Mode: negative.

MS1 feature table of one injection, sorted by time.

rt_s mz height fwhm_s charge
362 290.986 1.2e1 3 -
362 540.033 1.0e1 6 -
363 521.330 2.7e1 2 -
363 534.055 2.5e1 3 -
363 428.101 4.1e1 8 -
363 341.102 3.8e1 6 1
364 134.874 1.6e1 6 -
364 229.015 7.7e0 4 -
365 521.340 2.3e1 2 -
366 127.869 1.8e1 5 -
366 145.932 8.7e0 3 -
366 168.833 1.6e1 5 -
366 118.989 7.1e0 2 -
367 563.339 1.6e1 7 -
367 117.928 1.4e1 4 -
367 429.188 1.6e1 4 -
368 640.116 9.1e0 6 -
369 172.831 3.3e1 14 -
369 173.871 9.1e0 13 -
369 521.333 2.8e1 7 -
369 442.112 1.3e1 3 -
369 661.240 1.0e1 5 -
369 114.937 7.5e0 4 -
370 103.920 1.5e1 8 -
370 160.839 1.1e1 2 -
370 134.990 1.1e1 4 -
370 551.173 2.3e1 3 -
370 206.971 9.1e0 5 -
371 789.260 1.8e1 4 -
371 100.932 1.6e1 16 -
372 137.010 3.9e1 3 -
372 552.191 1.2e1 4 -
372 145.937 1.0e1 4 -
372 128.930 7.1e0 3 -
373 888.221 1.0e1 6 -
373 161.856 7.6e0 9 -
373 493.103 1.4e1 4 -
374 821.332 2.9e1 6 -
374 160.848 1.6e1 7 -
374 663.268 7.8e0 3 -
375 134.893 7.7e0 4 -
376 137.011 3.3e1 4 -
376 134.985 1.0e1 7 -
376 146.939 1.6e1 9 -
376 162.984 9.7e0 9 -
377 103.922 1.3e1 6 -
377 174.829 1.0e1 6 -
377 123.902 8.1e0 8 -
377 101.934 7.1e0 5 -
377 159.881 1.0e1 4 -
378 163.861 8.1e0 7 -
378 136.868 1.1e1 5 -
378 631.256 7.1e0 5 -
379 118.993 7.1e0 6 -
379 168.834 2.0e1 4 -
379 469.181 1.2e1 4 -
380 533.304 9.1e0 3 -
380 134.898 7.8e0 4 -
381 469.169 1.7e1 5 -
381 162.840 1.4e1 5 -
381 178.975 1.0e1 3 -
381 102.948 2.5e1 9 -
381 677.135 1.8e1 4 -
381 453.218 9.1e0 3 -
382 641.104 3.1e1 5 1
382 206.976 1.1e1 6 -
382 561.318 1.0e1 2 -
383 172.830 3.4e1 27 -
383 179.107 2.3e1 5 -
383 133.010 8.1e0 5 -
383 135.897 7.1e0 4 -
384 492.111 1.4e1 4 -
384 545.328 1.1e1 5 -
385 125.873 3.1e1 8 -
385 162.839 1.6e1 5 -
385 103.919 1.5e1 5 -
386 174.828 1.3e1 6 -
387 136.876 9.7e0 4 -
388 168.838 1.9e1 6 -
388 476.106 1.0e1 4 -
388 145.931 1.0e1 8 -
390 160.843 1.6e1 4 -
390 563.332 8.1e0 6 -
390 103.922 1.5e1 5 -
390 145.933 1.0e1 3 -
391 100.932 1.4e1 7 -
391 117.931 1.2e1 4 -
392 605.343 1.3e1 5 -
392 134.990 7.1e0 4 -
393 100.927 9.0e0 4 -
394 471.184 2.6e1 2 -
394 127.873 2.1e1 9 -
394 160.838 1.5e1 6 -
394 603.332 2.4e1 5 -
395 677.146 1.0e1 5 -
396 168.840 2.6e1 5 -
396 127.869 1.4e1 12 -
396 163.865 1.0e1 4 -
396 136.874 7.1e0 2 -
397 122.899 8.1e0 4 -
397 173.873 7.9e0 3 -
397 112.986 7.5e0 3 -
398 103.922 1.2e1 5 -
398 228.160 1.0e1 4 -
398 751.414 1.0e1 5 -
398 137.009 3.9e1 24 -
398 561.326 1.2e1 5 -
399 178.979 1.2e1 4 -
399 141.864 9.1e0 2 -
399 162.984 7.1e0 4 -
400 146.938 1.6e1 4 -
400 102.946 2.1e1 11 -
400 103.918 1.6e1 13 -
401 125.875 2.8e1 11 -
401 545.329 7.1e0 5 -
401 174.832 1.5e1 8 -
402 127.875 1.6e1 3 -
402 136.876 1.4e1 8 -
402 145.928 1.0e1 4 -
402 603.341 2.3e1 6 -
402 100.934 1.2e1 4 -
403 218.875 8.1e0 11 -
404 173.869 1.2e1 7 -
404 163.870 9.3e0 6 -
405 168.835 2.4e1 8 -
405 127.871 2.0e1 9 -
405 603.349 2.1e1 9 -
406 122.894 8.0e0 7 -
406 199.803 8.1e0 8 -
407 444.133 4.3e1 9 -
408 162.841 2.2e1 9 -
408 751.393 7.1e0 4 -
409 146.940 1.5e1 7 -
409 207.831 8.1e0 5 -
410 137.009 4.5e1 22 -
410 160.844 2.5e1 15 -
411 159.869 1.4e1 11 -
412 102.948 2.9e1 17 -
413 103.919 1.2e1 8 -
413 134.987 1.1e1 8 -
414 117.930 1.4e1 4 -
414 136.872 1.2e1 7 -
414 444.133 2.0e1 3 -
415 172.833 4.1e1 12 -
415 145.924 1.3e1 4 -
415 114.948 8.1e0 5 -
415 101.938 8.2e0 6 -
416 218.866 1.4e1 4 -
416 199.804 1.4e1 2 -
417 174.877 9.8e0 5 -
417 164.832 1.0e1 5 -
418 141.870 9.1e0 5 -
419 270.873 8.1e0 3 -
420 168.836 2.6e1 16 -
420 195.809 1.5e1 3 -
420 115.918 1.5e1 2 -
421 168.842 2.4e1 4 -
421 122.892 7.1e0 5 -
422 145.930 1.5e1 7 -
422 101.938 1.2e1 5 -
422 136.875 1.2e1 8 -
423 146.937 1.2e1 8 -
423 162.980 7.9e0 6 -
423 206.972 7.1e0 13 -
424 103.920 1.3e1 8 -
424 163.846 8.2e0 4 -
425 125.874 3.5e1 25 -
425 160.844 3.7e1 6 -
425 101.943 1.2e1 4 -
425 123.903 7.1e0 6 -
426 173.869 1.1e1 3 -
426 162.842 3.5e1 11 -
426 127.872 2.2e1 8 -
426 183.017 1.8e1 2 -
427 174.875 8.1e0 5 -
427 134.868 9.1e0 5 -
428 262.856 8.1e0 4 -
429 102.948 2.3e1 8 -
429 114.936 9.1e0 5 -
429 100.933 1.3e1 7 -
429 176.833 1.3e1 4 -
429 145.929 1.1e1 7 -
431 197.810 3.0e1 6 -
432 159.867 1.3e1 3 -
432 129.868 7.1e0 4 -
432 168.838 2.6e1 7 -
432 174.828 1.9e1 19 -
432 151.876 7.1e0 4 -
434 117.930 1.8e1 12 -
434 164.833 1.4e1 3 -
434 125.873 4.3e1 20 -
434 137.006 3.0e1 6 -
435 136.881 9.6e0 3 -
436 170.836 4.2e1 14 -
437 100.929 1.5e1 2 -
437 122.892 7.1e0 4 -
437 146.937 1.2e1 6 -
437 101.942 9.1e0 5 -
438 197.810 3.7e1 5 -
438 162.837 3.6e1 14 -
